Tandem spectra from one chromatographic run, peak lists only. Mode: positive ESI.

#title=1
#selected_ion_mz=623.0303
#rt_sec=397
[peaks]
269.9385/5
291.9375/5
331.9527/17
351.9603/11
353.9574/6
373.9532/6
393.9722/25
413.9743/17
415.9690/18
455.9875/18
457.9825/5
475.9922/25
477.9890/40
540.0067/95
541.0074/10
558.0157/28
559.0225/6
623.0323/100
END

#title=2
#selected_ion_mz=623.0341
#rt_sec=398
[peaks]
125.9947/8
287.9483/6
289.9417/8
291.9408/8
331.9534/11
333.9453/7
351.9550/7
393.9665/22
413.9785/17
415.9729/11
455.9827/25
457.9850/8
475.9960/29
477.9880/41
540.0057/100
541.0051/13
558.0200/36
623.0303/85
END

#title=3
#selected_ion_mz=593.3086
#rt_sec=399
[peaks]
141.0197/5
149.1344/9
151.0771/9
164.9243/5
175.0742/6
184.0707/9
195.1412/4
203.0275/6
203.1842/5
245.0760/12
301.1397/100
302.1451/22
315.1581/69
315.2289/47
316.1582/9
323.2759/6
341.2829/6
359.2955/20
END

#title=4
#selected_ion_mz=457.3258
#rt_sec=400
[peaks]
95.0954/4
96.0957/3
109.0935/3
133.0730/5
135.1100/4
135.1288/3
137.0679/3
137.1222/3
149.1274/3
177.1465/3
184.0749/29
185.0754/3
229.1026/3
343.2509/3
363.2728/3
455.2377/3
455.2949/4
457.3292/100
END

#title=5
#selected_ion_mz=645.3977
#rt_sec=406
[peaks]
184.0744/42
199.0230/29
200.0113/3
286.9978/4
301.1373/5
365.1313/4
455.2990/4
456.3098/4
465.2201/6
468.3606/4
469.2493/4
469.3665/100
470.2297/3
470.2608/4
470.3656/39
471.3336/5
627.3692/5
645.3969/21
END

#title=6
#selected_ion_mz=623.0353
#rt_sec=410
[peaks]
165.0923/72
167.0742/10
184.0728/9
289.9400/6
331.9503/13
333.9519/7
351.9625/11
393.9677/28
413.9797/20
415.9736/19
455.9853/23
457.9823/6
475.9905/29
477.9894/52
540.0059/100
541.0112/13
558.0204/38
623.0314/92
END

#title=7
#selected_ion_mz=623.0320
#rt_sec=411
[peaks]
125.9915/5
165.0922/100
166.0964/9
184.0741/3
331.9516/6
351.9640/5
353.9541/3
393.9680/11
413.9726/8
415.9700/7
455.9849/7
475.9940/8
477.9842/19
540.0063/41
541.0078/4
558.0153/12
559.0175/3
623.0282/34
END

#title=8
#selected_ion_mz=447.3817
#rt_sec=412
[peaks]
107.0882/18
145.1025/22
149.1311/23
159.1170/20
161.1317/26
165.0916/100
175.1526/23
184.0743/67
201.1642/28
211.1489/18
213.1645/25
215.1777/34
229.1593/22
243.2093/17
309.2594/26
321.2628/40
339.2673/63
414.3026/62
END

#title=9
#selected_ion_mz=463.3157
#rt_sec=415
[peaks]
109.1037/13
133.1010/10
145.1083/9
147.1153/12
177.1281/11
184.0751/34
187.1107/8
199.1469/8
201.1670/8
209.1304/11
213.1705/18
227.1446/15
227.1789/8
319.2242/8
337.2500/11
341.3109/8
412.2823/22
463.3147/100
END

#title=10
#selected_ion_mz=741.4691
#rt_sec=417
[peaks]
184.0724/15
185.0505/2
301.1394/100
302.1431/13
303.1467/2
END

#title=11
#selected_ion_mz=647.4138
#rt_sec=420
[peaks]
142.9401/6
174.1450/5
184.0762/43
190.8378/4
199.0237/10
207.1109/5
292.1072/4
301.1104/8
301.1445/6
312.0472/4
469.3578/11
471.2547/5
471.3777/100
472.3782/48
473.3761/6
645.2879/4
645.4075/13
647.4149/16
END

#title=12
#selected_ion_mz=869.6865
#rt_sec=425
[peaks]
184.0744/76
185.0747/7
201.1725/7
243.2124/8
317.2476/6
339.2698/18
357.2757/55
358.2757/10
399.3223/100
400.3250/33
416.3126/11
417.3349/9
421.2321/10
437.1825/22
438.1929/8
439.2492/8
439.3080/19
457.3189/11
END

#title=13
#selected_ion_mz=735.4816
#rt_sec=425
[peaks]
162.0564/4
184.0756/77
185.0767/3
203.1736/3
264.2570/3
299.1871/4
301.1392/100
302.1325/9
302.2377/3
303.1397/6
321.1256/3
357.2712/4
455.3121/3
457.2414/4
457.3295/54
458.3280/17
459.3336/3
475.3434/6
END

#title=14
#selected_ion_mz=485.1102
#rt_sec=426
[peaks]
149.0261/17
172.9563/5
184.0743/14
214.0801/4
225.0416/7
227.0365/7
245.0797/3
263.0491/16
299.0495/3
299.1204/5
301.0632/5
302.0517/3
319.1086/17
320.1097/3
331.2027/3
337.1017/3
375.1726/16
485.1107/100
END

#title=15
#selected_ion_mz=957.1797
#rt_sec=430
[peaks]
149.0256/2
245.0118/5
245.0793/3
247.0101/4
299.1248/14
489.0818/100
490.0851/25
491.0797/63
492.0831/14
493.0779/8
END

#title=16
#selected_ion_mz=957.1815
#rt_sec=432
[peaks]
184.0727/43
185.0836/7
245.0691/7
277.1313/4
299.0733/5
299.1259/14
300.1256/4
472.3010/6
489.0796/100
490.0931/17
490.9941/6
491.0814/48
492.0775/19
492.9866/4
493.0270/5
493.0755/8
494.2838/4
631.3173/5
END

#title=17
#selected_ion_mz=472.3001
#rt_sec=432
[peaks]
140.0691/5
149.0238/6
158.0955/4
184.0712/13
186.0835/3
192.9653/4
257.2294/3
313.1869/3
321.2351/3
397.2540/8
398.2739/8
414.3521/6
429.3049/3
454.2962/6
455.2928/5
469.3396/3
470.2840/9
472.3008/100
END

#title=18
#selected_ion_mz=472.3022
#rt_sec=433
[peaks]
109.0791/3
111.0604/2
148.9964/4
149.0216/7
151.1101/3
184.0749/16
192.9626/4
194.1283/3
206.0832/3
215.1241/3
247.0112/3
282.2794/5
397.2601/9
454.3039/5
455.2984/4
455.3445/3
470.2851/7
472.3031/100
END

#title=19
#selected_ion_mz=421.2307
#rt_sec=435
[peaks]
119.0916/21
133.0914/9
141.0827/7
146.9833/35
149.1333/7
163.0761/7
164.9864/7
175.1553/11
184.0764/25
188.0125/9
189.1669/15
191.1778/8
203.0441/19
221.0538/41
321.1374/62
322.1433/10
419.3090/6
421.2305/100
END

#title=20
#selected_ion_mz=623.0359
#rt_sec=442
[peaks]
289.9460/9
290.9257/6
291.9404/9
331.9550/14
351.9582/7
393.9722/29
395.9612/6
413.9771/14
415.9752/16
455.9857/24
475.9945/25
477.9321/7
477.9922/35
478.9835/7
540.0060/100
541.0097/10
558.0192/31
623.0332/95
END

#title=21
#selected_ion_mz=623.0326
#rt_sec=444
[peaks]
125.9939/6
184.0723/6
245.9375/6
287.9524/7
289.9432/9
331.9573/15
351.9598/12
393.9693/29
413.9777/23
415.9730/16
455.9893/20
457.9784/7
475.9898/24
477.9903/39
540.0065/100
541.0064/11
558.0168/32
623.0334/82
END

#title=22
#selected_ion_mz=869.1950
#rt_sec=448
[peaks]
146.9863/2
184.0741/68
245.0806/2
389.0336/3
414.2946/6
421.2273/3
445.0932/100
446.0982/26
447.0080/4
447.0910/67
448.0468/3
448.0928/16
449.0851/9
463.1170/2
811.5790/3
END

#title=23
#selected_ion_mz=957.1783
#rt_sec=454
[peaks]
149.0253/100
150.0287/8
167.0352/3
205.0875/13
245.0779/10
299.1240/10
417.0253/24
418.0278/6
419.0228/17
420.0236/3
489.0813/46
490.0872/12
491.0792/31
492.0813/6
493.0805/5
END

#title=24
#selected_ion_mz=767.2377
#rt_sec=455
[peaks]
149.0253/100
150.0298/10
172.9682/3
184.0749/52
185.0793/7
205.0874/8
245.0851/8
299.1219/14
301.1429/3
417.0261/15
419.0115/6
489.0819/21
490.0856/8
491.0815/17
492.0895/4
585.4449/3
765.2053/3
765.2483/3
END

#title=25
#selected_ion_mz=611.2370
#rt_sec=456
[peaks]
149.0231/26
159.0790/13
184.0719/5
203.0709/63
221.0757/11
351.0806/17
373.1939/17
374.2058/7
416.3213/7
447.1323/8
465.1536/8
519.1990/9
521.2102/54
522.1993/10
575.2604/100
576.2667/33
608.3650/11
611.2428/69
END

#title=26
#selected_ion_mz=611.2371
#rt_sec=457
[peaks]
149.0261/33
159.0806/11
184.0751/6
203.0706/54
327.2215/14
351.0852/7
353.1772/5
373.1984/17
447.1399/19
465.1543/6
519.1825/8
521.2113/32
522.2175/9
575.2576/100
576.2605/35
577.2598/7
608.3647/8
611.2371/64
END

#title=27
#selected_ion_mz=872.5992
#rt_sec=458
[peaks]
146.9826/6
184.0758/68
185.0751/8
447.0746/3
489.0805/3
607.3457/5
629.4651/4
689.5317/100
690.5380/51
691.4672/4
691.5393/8
813.4076/8
813.5266/76
814.5278/34
815.4490/5
815.5336/6
870.5388/4
872.6064/51
END

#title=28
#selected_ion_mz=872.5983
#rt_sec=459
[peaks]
149.0258/10
184.0743/100
185.0789/8
245.0782/7
445.0931/62
446.0954/22
447.0875/91
448.0919/26
449.0699/16
489.0729/9
689.4852/27
689.5332/90
690.5408/38
691.5351/7
813.5276/54
814.5339/26
815.5201/9
872.5967/41
END

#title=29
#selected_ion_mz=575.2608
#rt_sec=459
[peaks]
115.0633/2
184.0789/3
203.0700/3
221.1592/2
245.0753/5
353.1700/8
355.1818/5
356.2033/3
371.1713/6
373.1891/9
445.1228/9
446.1246/2
447.1307/3
519.1959/12
520.1948/5
521.2172/8
522.2271/3
575.2593/100
END

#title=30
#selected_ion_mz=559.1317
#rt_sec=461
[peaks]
149.0251/18
150.0278/10
151.0249/3
159.0820/16
160.0869/10
161.0243/2
184.0769/2
203.0733/33
204.0759/27
205.0776/5
223.0674/4
225.0462/3
227.0456/3
287.0046/2
299.0642/3
415.2750/2
557.2562/3
559.1307/100
END

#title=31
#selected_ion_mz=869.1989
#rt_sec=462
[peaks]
125.0027/8
184.0752/100
185.0786/7
381.2950/32
382.2949/17
445.0909/33
446.0965/15
447.0839/23
465.2365/7
509.3332/8
509.3634/6
510.2726/17
511.2908/11
577.2731/8
689.5367/26
690.5191/7
813.5308/17
814.5267/13
END

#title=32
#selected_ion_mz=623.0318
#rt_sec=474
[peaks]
125.9923/8
184.0739/11
289.9412/13
331.9536/13
351.9614/8
393.9698/23
395.9653/6
413.9729/22
415.9707/19
455.9812/25
457.9834/7
475.9881/22
477.9873/46
535.2588/7
540.0029/100
541.0078/15
558.0143/39
623.0317/100
END

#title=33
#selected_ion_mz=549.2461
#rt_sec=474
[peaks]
112.0957/5
171.0043/4
184.0727/5
185.9970/4
207.9954/7
461.2550/4
462.2401/9
466.2404/4
477.2552/4
478.2343/6
489.2225/11
490.2356/9
494.2849/8
495.2370/5
503.2265/5
504.2600/7
547.4147/5
549.2458/100
END

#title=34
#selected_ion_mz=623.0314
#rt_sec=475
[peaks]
184.0751/7
269.9437/8
274.9315/8
289.9392/7
290.9308/7
331.9547/15
353.9607/7
393.9718/31
413.9709/11
415.9727/19
455.9886/22
475.9841/27
477.9900/34
540.0009/100
541.0098/16
558.0156/24
559.0270/7
623.0320/90
END

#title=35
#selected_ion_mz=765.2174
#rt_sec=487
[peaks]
149.0252/23
167.0308/4
184.0744/100
185.0767/14
203.0715/20
245.0141/9
247.0064/7
299.1314/6
351.0911/5
353.1653/5
373.1922/8
447.1350/5
489.0883/7
491.0842/5
521.2153/15
575.2599/35
576.2520/8
765.2195/51
END

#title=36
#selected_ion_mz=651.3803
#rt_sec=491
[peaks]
107.0107/5
116.9970/11
131.0111/5
131.9794/6
132.9869/11
146.9798/4
159.0126/7
162.9968/6
175.0049/4
176.9948/5
184.0766/25
184.8713/4
205.0058/17
209.0594/7
221.0055/10
223.0154/18
452.3510/10
651.3820/100
END

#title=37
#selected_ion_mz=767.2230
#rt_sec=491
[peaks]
149.0241/16
184.0729/100
185.0810/13
201.0477/9
203.0644/10
245.0771/8
299.1238/9
489.0751/16
491.0772/10
519.1979/8
521.2134/9
545.0893/8
575.1771/13
575.2623/67
576.2775/21
577.2687/9
765.2194/58
767.2188/33
END

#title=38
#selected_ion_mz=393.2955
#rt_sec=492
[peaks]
125.0036/4
149.0253/100
150.0282/17
168.0196/4
184.0756/47
185.0629/5
185.0846/6
264.2219/4
264.2661/28
265.2696/6
281.1677/9
282.1741/4
393.2974/94
END

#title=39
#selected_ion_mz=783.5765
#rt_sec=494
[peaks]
146.9841/11
184.0749/100
301.1371/4
326.3060/2
393.2925/39
394.2996/14
413.2661/31
414.2730/9
415.2696/2
577.5208/2
599.4983/4
783.5691/3
END

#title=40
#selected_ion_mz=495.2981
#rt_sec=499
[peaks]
103.0611/3
184.0482/5
184.0699/9
184.8861/5
185.0331/3
237.1745/3
495.2978/100
END

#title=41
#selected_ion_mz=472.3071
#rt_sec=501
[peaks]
135.0018/6
146.1065/4
158.9679/3
181.0430/3
200.9576/6
223.0276/4
272.2076/3
305.1203/6
397.2195/3
397.2557/6
398.2680/4
454.2519/5
454.2962/15
455.2964/5
470.2780/9
472.3033/100
END

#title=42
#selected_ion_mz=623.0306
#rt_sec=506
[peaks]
216.9248/9
269.9417/9
289.9322/10
291.9406/11
311.9521/9
331.9515/13
352.9448/10
393.9727/37
413.9765/17
415.9727/24
455.9841/19
475.9900/21
477.9865/34
478.9854/8
540.0032/91
541.0067/15
558.0181/37
623.0327/100
END

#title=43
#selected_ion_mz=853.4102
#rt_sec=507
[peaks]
135.0087/6
146.9864/9
184.0186/6
184.0744/86
185.0732/8
200.9553/6
203.0727/6
447.1161/6
503.7364/9
611.4752/6
631.3265/7
667.4664/6
668.4874/8
672.6339/6
782.5784/6
796.5917/6
797.3550/6
853.4100/100
END

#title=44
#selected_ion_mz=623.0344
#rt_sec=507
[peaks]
184.0704/9
289.9422/7
329.9623/9
331.9519/12
351.9614/15
393.9664/20
395.9645/7
413.9741/16
415.9680/13
455.9837/16
457.9703/9
475.9958/22
477.9862/39
539.8821/7
540.0034/100
541.0096/14
558.0156/24
623.0346/86
END

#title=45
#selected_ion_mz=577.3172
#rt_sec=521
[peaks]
301.1328/2
463.2563/2
476.2625/2
507.2766/4
510.2857/2
535.1089/3
535.2665/100
536.2708/40
537.2567/7
577.3151/75
END

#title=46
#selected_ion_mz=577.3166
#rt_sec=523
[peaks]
276.1989/2
298.1792/3
301.1359/4
476.2555/4
510.2836/3
535.2708/100
536.1619/3
536.2717/28
537.2756/8
575.3589/2
577.3176/60
END

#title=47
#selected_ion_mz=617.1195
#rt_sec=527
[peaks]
184.8900/1
200.9468/2
223.0544/2
225.0606/4
226.0538/1
267.0011/1
283.0320/1
299.0490/2
299.0777/1
300.0567/3
301.0340/1
343.1502/1
425.2752/1
492.2615/1
494.2776/1
614.4251/2
615.5997/2
617.1188/100
END

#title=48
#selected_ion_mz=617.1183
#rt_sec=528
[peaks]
158.9613/5
164.9095/3
216.9240/4
223.0644/3
224.0701/5
225.0669/3
227.0350/4
299.0679/3
357.0670/5
614.4750/4
615.4531/4
615.5768/4
617.1188/100
END

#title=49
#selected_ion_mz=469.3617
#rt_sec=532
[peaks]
200.9631/14
204.2608/13
314.8235/11
330.1793/12
343.2208/12
413.2659/11
454.2901/16
467.0410/21
467.1070/100
END

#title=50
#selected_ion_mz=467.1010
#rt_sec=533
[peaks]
105.0742/5
119.0943/5
134.9925/5
159.1109/7
188.1544/5
196.1020/7
209.1278/5
213.1718/5
227.1383/5
337.2509/4
412.2028/5
412.2896/6
413.2993/4
467.1005/100
END

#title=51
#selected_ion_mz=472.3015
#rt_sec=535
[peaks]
107.0547/4
135.0003/9
149.0739/3
163.0564/3
200.9625/10
336.8000/3
397.2783/12
398.2716/8
454.2914/14
470.2545/4
470.2861/14
470.4738/4
472.2985/100
END

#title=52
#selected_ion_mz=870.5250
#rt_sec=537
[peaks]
146.9836/82
184.0747/68
226.9474/12
247.0507/58
296.0361/12
297.0769/22
297.0955/19
597.4963/31
619.4681/90
620.4740/35
743.3621/14
743.4589/64
744.4649/28
745.4892/11
802.5320/100
803.4560/15
803.5403/45
804.5658/12
END

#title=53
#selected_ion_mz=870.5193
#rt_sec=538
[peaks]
146.9596/12
146.9850/50
184.0741/33
247.0487/45
250.0415/22
297.0839/12
597.4636/16
597.5016/10
598.4910/11
619.4010/12
619.4618/81
620.4705/35
743.4665/46
744.4642/30
745.4576/14
802.5372/100
803.5299/32
804.5384/12
END

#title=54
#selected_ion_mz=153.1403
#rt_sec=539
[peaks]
98.0881/15
123.0909/8
124.1068/5
125.1080/5
137.1048/5
153.1418/100
END

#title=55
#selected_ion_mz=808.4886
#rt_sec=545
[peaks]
146.9836/7
167.9784/5
184.0257/2
184.0726/100
185.0785/15
185.9888/6
186.0838/3
200.9497/3
301.2136/3
373.2023/6
487.2213/3
552.2438/5
599.5031/3
621.4545/3
745.4808/3
804.5200/3
805.5649/3
808.4873/34
END

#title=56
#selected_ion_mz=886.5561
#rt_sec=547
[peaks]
146.9825/12
166.0866/9
184.0795/7
184.0969/5
264.0587/100
265.0654/8
311.0528/4
415.2238/3
623.5086/5
643.4703/3
645.4798/11
646.4393/4
646.4830/4
649.5217/3
743.4584/5
744.4589/5
827.4721/3
886.5551/7
END

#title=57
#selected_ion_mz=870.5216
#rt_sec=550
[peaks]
146.9844/70
164.9927/11
184.0708/17
597.4821/14
619.4666/89
620.4107/8
620.4688/37
743.4649/55
744.4000/9
744.4736/19
745.4830/14
802.4426/20
802.5323/100
803.5392/53
804.5135/11
804.5442/14
808.4947/19
809.4866/9
END

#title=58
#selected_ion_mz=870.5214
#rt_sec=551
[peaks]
146.9843/80
184.0749/15
311.2668/11
597.4797/17
619.4666/85
620.4561/41
743.4583/58
744.4734/28
745.4788/11
802.3942/8
802.5317/100
803.5332/50
804.5325/9
804.5579/11
808.4678/17
808.5090/15
809.4872/17
810.5019/10
END

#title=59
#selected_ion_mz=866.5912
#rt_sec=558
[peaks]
102.0626/12
144.1037/32
146.9843/40
166.0685/11
184.0727/33
264.0575/45
265.2524/20
339.2891/23
340.2898/11
597.4885/15
619.4816/28
625.4101/11
625.5175/100
626.4889/20
626.5258/36
743.4693/32
802.5414/34
808.4852/18
END

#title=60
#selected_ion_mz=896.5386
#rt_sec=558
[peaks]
146.9832/66
184.0750/19
278.0762/17
623.4961/14
624.5148/11
643.4742/10
645.3741/10
645.4890/92
646.4921/41
647.4807/10
767.4605/9
769.4716/70
770.4882/39
771.4913/10
828.5614/100
829.4757/11
829.5615/43
830.5682/22
END

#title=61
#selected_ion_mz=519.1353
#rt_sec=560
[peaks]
147.0653/4
149.0463/11
167.0568/58
168.0565/7
169.0546/4
225.0417/17
239.0964/11
281.0511/11
283.0301/9
299.0593/100
300.0608/31
301.0590/13
326.9627/4
344.9756/21
345.9771/6
346.9699/5
359.0284/7
415.0345/5
END

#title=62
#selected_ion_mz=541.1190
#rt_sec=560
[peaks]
541.1187/100
END

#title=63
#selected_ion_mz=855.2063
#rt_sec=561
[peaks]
146.9820/6
158.1176/2
184.0737/10
223.0640/2
299.0663/2
355.0732/3
356.0668/2
357.0697/2
359.0169/2
599.5020/5
600.5044/3
669.4828/6
670.4877/5
793.4941/2
794.4719/2
852.5583/3
853.5532/2
855.2083/100
END

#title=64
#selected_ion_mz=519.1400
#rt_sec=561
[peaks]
149.0471/9
167.0582/55
168.0580/10
223.0656/8
225.0434/19
239.0948/14
240.0990/6
266.9948/5
281.0510/11
282.0544/6
283.0352/11
299.0603/100
300.0632/22
301.0548/13
344.9753/30
345.9735/9
359.0246/9
415.0347/7
END

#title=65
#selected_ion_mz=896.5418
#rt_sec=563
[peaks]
146.9836/58
184.0770/8
226.9583/11
337.2740/7
560.4934/8
623.5077/20
645.4814/83
646.4203/7
646.4886/46
647.4952/9
769.4174/20
769.4761/54
770.4778/39
771.4848/7
828.5505/100
829.5623/63
830.5593/18
896.5497/6
END

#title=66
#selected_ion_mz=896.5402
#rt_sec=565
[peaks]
146.9846/66
337.2715/9
548.3119/6
560.5047/11
623.5002/14
624.5178/9
645.4843/90
646.4141/6
646.4902/39
647.4655/6
647.4968/7
769.4751/57
770.4883/30
771.4578/6
828.5495/100
829.4475/6
829.5595/60
830.5505/16
END

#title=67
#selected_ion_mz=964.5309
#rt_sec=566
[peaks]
146.9848/44
337.2721/6
340.0345/7
340.1120/6
341.0868/6
421.2251/8
623.4995/10
624.4990/8
645.4833/56
646.4008/6
646.4879/26
647.4735/7
769.4830/60
770.4913/28
771.5194/7
828.5507/100
829.5666/41
830.5792/11
END

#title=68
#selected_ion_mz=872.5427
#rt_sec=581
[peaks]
146.9829/95
164.9960/10
184.0720/12
465.2366/8
599.5031/38
619.4673/12
621.4875/54
622.4898/43
623.4968/8
745.4793/78
746.3414/8
746.4866/26
747.4859/9
804.3731/8
804.5459/100
805.4995/17
805.5603/65
806.5624/23
END

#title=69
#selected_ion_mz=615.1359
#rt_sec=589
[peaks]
167.0566/6
168.0555/4
239.0899/14
240.0946/8
241.0941/10
242.0927/4
285.0049/6
287.0035/9
299.0604/8
300.0590/6
301.0479/10
355.0689/4
357.0255/4
357.0655/12
358.0650/7
417.0316/4
420.9968/6
615.1382/100
END

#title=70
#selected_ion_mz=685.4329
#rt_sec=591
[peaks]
184.0758/1
685.4350/100
END

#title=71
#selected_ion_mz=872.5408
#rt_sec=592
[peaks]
146.9846/46
313.2738/5
341.3002/4
489.2401/4
599.4995/9
600.4910/9
621.4815/67
622.4887/34
623.4971/6
745.3645/8
745.4849/53
746.4749/26
747.4516/6
747.5009/6
804.5562/100
805.4017/4
805.5558/40
806.5593/12
END

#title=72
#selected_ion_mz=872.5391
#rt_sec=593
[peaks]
146.9838/80
164.9928/6
313.2759/8
441.2328/6
599.4998/25
600.4907/9
621.4849/100
622.4894/50
623.4897/12
745.3688/9
745.4753/71
746.4054/9
746.4857/32
747.4849/8
804.4035/10
804.5477/96
805.5563/49
806.5532/19
END

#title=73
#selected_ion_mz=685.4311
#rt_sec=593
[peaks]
615.4984/2
685.4356/100
END

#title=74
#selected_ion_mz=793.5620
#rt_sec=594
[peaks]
146.9847/6
184.0741/100
185.0788/5
595.4763/2
621.4818/8
622.4803/5
719.4670/2
733.4745/2
745.4793/8
746.4792/4
747.4827/2
778.5330/4
779.5396/2
782.5693/11
783.5732/7
784.5836/2
END

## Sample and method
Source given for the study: animalia
Instrument: maXis
Preparation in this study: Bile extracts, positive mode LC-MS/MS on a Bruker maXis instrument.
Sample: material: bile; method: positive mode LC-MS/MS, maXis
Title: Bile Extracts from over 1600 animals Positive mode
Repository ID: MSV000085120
